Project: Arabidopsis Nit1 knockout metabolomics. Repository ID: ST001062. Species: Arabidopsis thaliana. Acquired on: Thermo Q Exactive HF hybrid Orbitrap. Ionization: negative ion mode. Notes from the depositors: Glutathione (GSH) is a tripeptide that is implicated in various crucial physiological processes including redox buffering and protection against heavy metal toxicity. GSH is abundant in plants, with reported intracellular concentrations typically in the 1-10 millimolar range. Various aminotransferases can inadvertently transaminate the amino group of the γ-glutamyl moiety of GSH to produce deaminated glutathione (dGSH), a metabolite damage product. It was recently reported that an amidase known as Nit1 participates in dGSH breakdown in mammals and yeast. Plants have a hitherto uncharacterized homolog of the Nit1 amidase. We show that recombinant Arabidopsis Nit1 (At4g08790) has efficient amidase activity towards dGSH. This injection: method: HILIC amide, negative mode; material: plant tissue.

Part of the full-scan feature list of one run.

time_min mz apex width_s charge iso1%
5.71 205.123 4.6e5 3 1 13
5.71 267.072 3.8e5 3 - -
5.72 417.690 2.9e5 2 - -
5.72 212.056 2.7e5 2 - -
5.72 105.011 3.5e6 4 - -
5.72 105.014 1.9e6 4 - -
5.72 501.998 1.4e6 4 1 16
5.72 95.951 5.7e5 4 - -
5.72 518.013 5.3e5 4 - -
5.72 105.262 4.5e5 4 - -
5.72 425.041 3.7e5 2 - -
5.72 422.423 3.4e5 2 - -
5.73 841.102 3.9e6 3 1 31
5.73 105.510 4.8e5 4 - -
5.73 422.009 3.1e5 3 - -
5.73 105.513 3.1e5 3 - -
5.74 223.029 7.5e5 2 - -
5.74 74.989 5.1e5 4 - -
5.74 74.990 3.3e5 4 - -
5.74 430.767 3.3e5 5 - -
5.74 424.038 1.5e6 4 - -
5.74 501.007 1.4e6 4 - -
5.74 320.959 6.8e5 4 - -
5.74 194.927 6.4e5 4 - -
5.74 241.002 5.5e5 4 - -
5.74 452.019 5.2e5 4 - -
5.74 95.949 3.7e5 4 - -
5.74 409.721 3.6e5 5 - -
5.74 98.955 2.8e5 4 - -
5.74 207.051 2.7e5 4 - -
5.75 100.932 7.7e5 8 - -
5.75 197.807 4.9e5 2 - -
5.75 134.894 4.5e5 6 - -
5.75 195.810 4.0e5 2 - -
5.76 187.860 1.2e6 2 - -
5.76 214.880 1.0e6 2 - -
5.76 178.036 9.4e5 5 - -
5.76 189.857 8.9e5 2 - -
5.76 241.899 7.2e5 2 - -
5.76 175.024 6.8e5 2 - -
5.76 162.838 5.0e5 2 - -
5.76 216.877 2.9e5 2 - -
5.77 593.153 2.7e5 4 - -
5.78 91.002 1.9e6 2 - -
5.78 135.011 4.5e5 7 - -
5.78 623.163 3.5e5 2 1 33
5.79 142.025 2.7e5 10 - -
5.79 129.018 1.8e6 4 - -
5.80 236.005 3.0e6 9 - -
5.80 223.024 2.8e6 8 1 11
5.80 831.505 2.5e6 2 1 48
5.80 833.520 1.8e6 2 1 48
5.80 255.019 1.6e6 8 - -
5.80 133.050 1.2e6 3 1 5
5.80 429.177 1.0e6 2 1 23
5.80 371.135 8.6e5 3 1 17
5.80 96.959 8.3e5 2 - -
5.80 100.932 7.3e5 7 - -
5.80 181.017 5.0e5 9 - -
5.80 256.020 5.0e5 8 1 9
5.80 147.065 4.3e5 7 1 5
5.80 226.108 4.1e5 4 - -
5.80 267.072 3.2e5 3 - -
5.81 173.008 2.8e6 8 1 7
5.81 431.120 2.7e6 3 1 18
5.81 185.031 1.1e6 9 1 8
5.81 111.008 9.8e5 8 - -
5.81 101.023 7.1e5 5 1 7
5.81 448.110 5.5e5 3 1 26
5.81 175.060 3.8e5 7 - -
5.81 237.025 3.1e5 8 - -
5.81 325.078 2.9e5 7 - -
5.82 385.114 2.0e6 3 1 19
5.82 487.125 1.0e6 3 1 28
5.82 228.037 8.5e5 9 1 9
5.82 473.203 6.2e5 3 1 24
5.82 221.118 5.4e5 3 1 14
5.82 145.013 5.4e5 9 - -
5.82 534.183 2.8e5 3 1 22
5.83 132.867 5.5e5 4 - -
5.83 85.028 4.2e5 3 - -
5.84 498.162 3.9e6 3 1 25
5.84 544.168 3.8e6 3 1 25
5.84 561.158 1.8e6 2 1 24
5.84 310.093 1.2e6 4 1 15
5.84 534.139 5.0e5 2 - -
5.84 594.151 4.3e5 2 - -
5.84 187.860 3.4e5 3 - -
5.84 214.880 3.2e5 3 - -
5.84 197.807 2.9e5 2 - -
5.85 94.980 1.2e6 3 - -
5.86 365.124 2.0e6 6 1 22
5.86 287.008 7.7e5 4 1 8
5.86 134.864 4.4e5 10 - -
5.86 838.243 4.2e5 2 1 41
5.86 535.146 4.2e5 4 - -
5.86 214.056 3.3e5 6 - -
5.86 379.188 3.1e5 3 - -
5.86 403.161 3.0e5 2 - -
5.86 112.984 3.0e5 11 - -
5.86 197.066 2.9e6 5 1 7
5.86 129.018 1.8e6 8 - -
5.86 191.019 1.7e6 13 1 7
5.86 179.055 8.2e5 12 1 10
5.86 460.132 7.7e5 5 1 16
5.86 149.023 7.5e5 2 - -
5.86 89.023 6.6e5 12 - -
5.86 133.013 5.8e5 9 - -
5.86 223.097 3.7e5 5 1 6
5.86 435.060 3.2e5 2 - -
5.87 187.037 4.9e5 5 - -
5.87 427.161 3.9e5 3 1 21
5.87 242.052 3.8e5 8 - -
5.87 215.032 3.7e5 7 - -
5.87 113.023 3.3e5 10 - -
5.87 369.083 3.2e5 5 1 24
5.88 374.059 3.9e6 5 1 11
5.88 132.867 7.0e5 7 - -
5.88 459.224 2.8e5 4 - -
5.89 91.002 2.0e6 8 - -
5.90 406.031 6.9e5 3 - -
5.90 357.120 2.7e5 2 - -
5.91 593.152 1.9e6 3 1 33
5.91 121.028 9.3e5 3 1 14
5.91 208.029 3.2e5 3 - -
5.92 533.167 3.1e5 3 - -
5.92 339.190 1.2e6 5 - -
5.92 701.135 4.9e5 5 1 31
5.92 237.040 4.0e5 5 - -
5.93 148.006 3.5e5 5 - -
5.94 717.109 2.9e5 5 - -
5.94 403.161 2.9e5 2 - -
5.95 231.931 7.0e5 23 - -
5.95 346.827 3.0e5 5 - -
5.95 135.044 3.0e5 4 - -
5.95 115.002 2.5e6 5 1 3
5.95 164.047 2.4e6 4 1 10
5.95 71.012 2.4e6 6 1 3
5.95 208.037 2.2e6 5 1 12
5.95 84.769 2.1e6 5 - -
5.95 121.028 2.0e6 3 - -
5.95 321.062 1.4e6 5 1 18
5.95 75.462 1.0e6 4 - -
5.95 193.013 7.8e5 5 - -
5.95 207.029 7.4e5 4 - -
5.95 163.039 6.0e5 5 1 10
5.95 85.019 5.7e5 5 - -
5.95 179.071 4.8e5 5 - -
5.95 75.463 3.5e5 4 - -
5.95 169.788 3.4e5 4 - -
5.95 85.020 3.2e5 4 - -
5.95 75.573 2.9e5 3 - -
5.95 513.089 2.9e5 2 - -
5.96 128.034 4.5e6 3 - -
5.96 84.768 3.2e6 6 - -
5.96 371.135 1.0e6 3 1 21
5.96 337.150 8.5e5 2 - -
5.96 510.075 4.6e5 1 - -
5.96 71.011 4.1e5 6 - -
5.96 519.100 3.0e5 6 - -
5.97 419.029 2.6e6 1 1 16
5.97 259.013 8.1e5 3 - -
5.97 817.145 5.5e5 3 - -
5.97 371.101 2.9e5 4 - -
5.98 557.021 8.1e5 2 1 19
5.98 119.266 7.4e5 3 - -
5.98 310.093 5.9e5 3 - -
5.98 427.161 3.8e5 2 - -
5.98 119.269 3.8e5 3 - -
5.99 226.862 2.3e6 2 - -
5.99 241.002 2.1e6 2 - -
5.99 438.998 2.0e6 2 1 30
5.99 144.908 1.7e6 2 - -
5.99 283.086 1.0e6 4 1 11
5.99 98.955 8.5e5 3 - -
5.99 379.942 6.3e5 3 - -
5.99 320.959 5.6e5 3 - -
5.99 563.102 5.2e5 3 - -
5.99 176.916 4.5e5 3 - -
5.99 196.923 4.5e5 3 - -
5.99 285.001 3.8e5 2 - -
6.00 787.135 4.9e5 2 1 40
6.01 527.011 2.5e6 2 1 20
6.01 111.763 1.8e6 2 - -
6.01 369.083 1.2e6 6 1 24
6.01 111.766 9.9e5 2 - -
6.01 100.932 8.7e5 9 - -
6.01 895.117 7.8e5 2 1 33
6.01 372.043 5.8e5 4 - -
6.01 545.022 5.5e5 2 - -
6.01 339.091 5.2e5 6 - -
6.01 815.159 3.8e5 2 - -
6.01 258.062 2.9e5 2 - -
6.01 112.014 2.9e5 2 - -
6.01 402.068 2.9e5 7 - -
6.02 205.044 4.7e5 3 - -
6.02 353.172 2.7e5 3 - -
6.03 496.079 6.5e5 2 1 25
6.03 485.988 4.2e5 2 - -
6.04 129.018 1.1e6 6 - -
6.04 101.507 3.8e5 2 - -
6.05 182.996 2.9e5 2 - -
6.05 96.959 4.6e5 2 - -
6.06 439.161 1.5e6 6 1 26
6.06 132.867 4.1e5 4 - -
6.08 323.089 1.6e6 2 1 17
6.08 191.019 1.4e6 10 1 7
6.08 115.002 4.4e5 5 - -
6.08 181.017 4.4e5 11 - -
6.08 145.013 3.9e5 11 - -
6.08 535.146 3.5e5 3 1 23
6.08 188.035 3.2e5 3 1 22
6.08 91.002 1.9e6 15 1 3
6.08 463.173 7.0e5 3 1 25
6.08 100.932 6.5e5 6 - -
6.08 139.998 6.2e5 2 - -
6.08 161.008 3.6e5 4 - -
6.10 175.024 5.2e5 4 - -
6.10 241.899 4.6e5 3 - -
6.10 214.880 3.4e5 5 - -
6.11 353.172 8.3e5 2 1 19
6.11 659.124 7.3e5 3 1 35
6.11 361.114 5.4e5 2 1 15
6.12 418.085 8.8e5 2 1 15
6.12 463.049 3.8e5 2 1 19
6.12 267.074 3.6e5 4 1 17
6.12 212.075 3.5e6 94 - -
6.12 115.003 3.0e5 4 - -
6.14 99.008 1.5e6 2 1 6
6.14 514.157 2.8e5 2 1 23
6.15 236.005 3.1e6 9 1 7
6.15 173.008 3.1e6 9 1 6
6.15 500.157 2.7e6 4 1 30
6.15 142.998 2.1e6 7 1 5
6.15 341.124 2.1e6 4 1 17
6.15 129.018 1.5e6 8 - -
6.15 133.050 1.4e6 7 1 7
6.15 355.104 1.4e6 5 1 17
6.15 223.025 1.3e6 11 1 11
6.15 345.109 1.2e6 3 1 21
6.15 111.008 7.9e5 10 - -
6.15 325.078 6.0e5 3 1 13
6.15 132.867 5.6e5 8 - -
6.15 101.023 5.1e5 2 - -
6.15 610.200 4.9e5 2 1 35
6.15 124.983 4.9e5 2 - -
6.15 356.084 4.8e5 2 - -
6.15 236.056 4.8e5 8 - -
6.15 473.203 4.2e5 2 1 29
6.15 242.052 3.8e5 10 - -
6.15 85.028 3.8e5 8 - -
6.15 185.031 3.4e5 9 - -
6.15 134.864 3.4e5 11 - -
6.15 385.151 3.4e5 2 - -
6.15 306.077 3.3e5 2 - -
6.15 184.032 3.3e5 2 - -
6.15 146.965 3.2e5 3 - -
6.15 347.026 3.1e5 2 1 7
6.15 228.037 2.9e5 9 - -
6.15 242.015 2.9e5 8 - -
6.15 549.086 1.2e6 3 1 22
6.15 446.116 6.3e5 2 1 13
6.15 112.984 3.7e5 10 - -
6.16 495.075 6.7e5 3 1 22
6.17 481.174 1.8e6 3 1 22
6.17 480.177 4.2e5 3 - -
6.18 214.880 4.6e5 2 - -
6.18 339.108 4.1e5 3 - -
6.18 695.214 4.0e5 1 - -
6.18 448.155 3.9e5 1 - -
6.18 189.857 3.1e5 2 - -
6.19 133.050 8.5e5 2 - -
6.19 187.861 6.2e5 2 - -
6.20 100.932 1.0e6 3 - -
6.20 393.134 5.8e5 2 - -
6.20 376.074 3.3e5 2 - -
6.20 534.129 2.9e6 10 1 26
6.20 357.119 1.2e6 3 1 21
6.20 388.071 1.2e6 10 - -
6.20 79.954 8.8e5 5 - -
6.20 217.035 8.7e5 3 - -
6.20 81.951 5.6e5 2 - -
6.20 388.083 5.6e5 2 - -
6.20 375.116 4.4e5 2 - -
6.20 384.061 3.9e5 2 - -
6.20 96.519 2.8e5 2 - -
6.22 550.161 3.9e6 3 - -
6.22 193.310 1.1e6 5 - -
6.22 106.980 8.4e5 6 - -
6.22 193.305 2.8e6 2 - -
6.22 194.796 2.5e6 2 - -
6.22 195.994 9.8e5 3 - -
6.22 136.006 3.9e5 5 - -
6.22 63.961 3.1e5 2 - -
6.23 97.276 2.8e6 3 - -
6.23 93.972 1.8e6 4 - -
6.23 533.145 1.5e6 2 - -
6.23 97.278 1.4e6 3 - -
6.23 80.964 5.9e5 3 - -
6.23 66.659 3.3e5 2 - -
6.24 190.789 2.9e6 3 - -
6.24 197.394 2.8e6 5 - -
6.24 196.040 1.9e6 3 - -
6.24 196.340 5.6e5 5 - -
6.24 197.247 3.7e5 4 - -
6.24 197.391 2.3e6 3 - -
6.24 191.797 5.5e5 4 - -
6.24 93.970 5.1e5 5 - -
6.25 101.023 3.5e5 5 - -
6.26 122.975 1.0e6 5 - -
6.26 528.175 8.7e5 3 - -
6.27 293.975 2.4e6 8 - -
6.27 368.066 7.6e5 7 - -
6.27 562.163 5.2e5 2 - -
6.27 560.181 2.7e5 2 - -
6.28 530.083 5.3e5 1 - -
6.29 133.049 7.3e5 2 - -
6.30 213.078 3.7e5 14 - -
6.30 432.154 3.5e6 5 1 18
6.30 666.245 2.1e6 3 1 27
6.30 223.024 1.3e6 9 1 10
6.30 100.932 1.2e6 9 - -
6.30 473.203 9.7e5 3 1 25
6.30 374.076 9.2e5 5 - -
6.30 300.093 6.9e5 3 - -
6.30 384.061 4.7e5 4 - -
6.30 535.131 4.1e5 6 - -
6.30 278.011 3.7e5 3 - -
6.30 237.098 3.5e5 3 - -
6.31 223.134 5.4e5 2 - -
6.31 144.922 3.5e5 6 - -
6.31 115.919 3.3e5 6 - -
6.32 411.088 1.6e6 8 1 15
6.33 133.050 1.5e6 4 - -
6.33 427.062 1.2e6 9 - -
6.33 231.932 7.4e5 13 - -
6.33 129.018 6.6e5 3 - -
6.33 166.050 5.7e5 3 - -
6.33 132.867 5.1e5 5 - -
6.33 615.247 4.9e5 3 1 35
6.33 194.032 4.2e5 2 - -
6.33 328.104 3.9e5 3 - -
6.33 404.087 3.1e5 7 - -
6.33 96.519 2.9e5 7 - -
6.33 415.124 2.8e5 3 - -
6.33 340.076 1.1e6 8 1 19
6.33 242.052 7.4e5 13 1 6
6.33 531.100 6.2e5 7 1 28
6.33 693.220 5.7e5 2 - -
6.33 224.064 3.8e5 6 - -
6.33 544.168 3.7e5 2 - -
6.34 514.157 3.1e6 2 1 22
6.34 468.151 1.3e6 2 1 29
6.34 531.147 3.1e5 2 - -
6.35 361.114 2.9e5 3 - -
6.36 194.100 9.7e5 4 - -
6.36 129.018 7.2e5 2 - -
6.36 490.160 4.5e5 3 1 16
6.36 189.030 3.5e5 3 - -
6.37 666.245 2.4e6 2 1 35
6.37 427.198 1.4e6 2 1 23
6.37 473.203 7.4e5 3 - -
6.37 534.183 5.8e5 2 1 27
6.37 99.008 5.8e5 5 - -
6.37 471.187 4.7e5 2 1 18
6.37 187.941 3.1e5 14 - -
6.37 139.983 4.6e5 2 1 19
6.38 682.240 4.8e5 3 1 30
6.38 428.087 3.0e5 4 1 8
6.39 481.060 1.5e6 2 1 19
6.39 617.263 1.3e6 4 1 37
6.39 812.320 6.0e5 5 1 44
6.39 668.261 5.7e5 5 1 33
6.39 262.037 4.3e5 9 1 8
6.39 612.234 2.9e5 4 1 29
6.40 475.219 7.7e5 4 1 23
6.40 179.055 4.6e5 17 - -
6.41 423.094 3.3e6 5 1 14
6.41 335.135 1.8e6 3 1 15
6.41 528.176 1.4e6 2 1 25
6.41 258.062 1.0e6 4 1 10
6.41 396.115 6.7e5 3 1 13
6.41 101.023 5.3e5 9 - -
6.41 111.008 3.5e5 10 - -
6.43 429.213 4.5e5 3 1 24
6.44 327.130 6.3e5 3 1 12
6.44 695.214 4.7e5 2 1 33
6.45 351.120 3.7e6 3 1 17
6.45 144.029 2.9e6 3 1 5
6.45 414.116 2.3e6 3 1 20
6.45 473.167 1.2e6 3 1 26
6.45 336.058 9.2e5 3 1 10
6.45 500.157 9.2e5 3 1 29
6.45 223.097 5.8e5 5 1 14
6.45 323.135 5.5e5 2 1 15
6.45 429.177 5.5e5 2 1 23
6.45 132.867 4.6e5 7 - -
6.45 668.224 3.9e5 3 1 25
6.45 384.115 2.8e5 2 - -
6.46 166.017 1.1e6 3 1 6
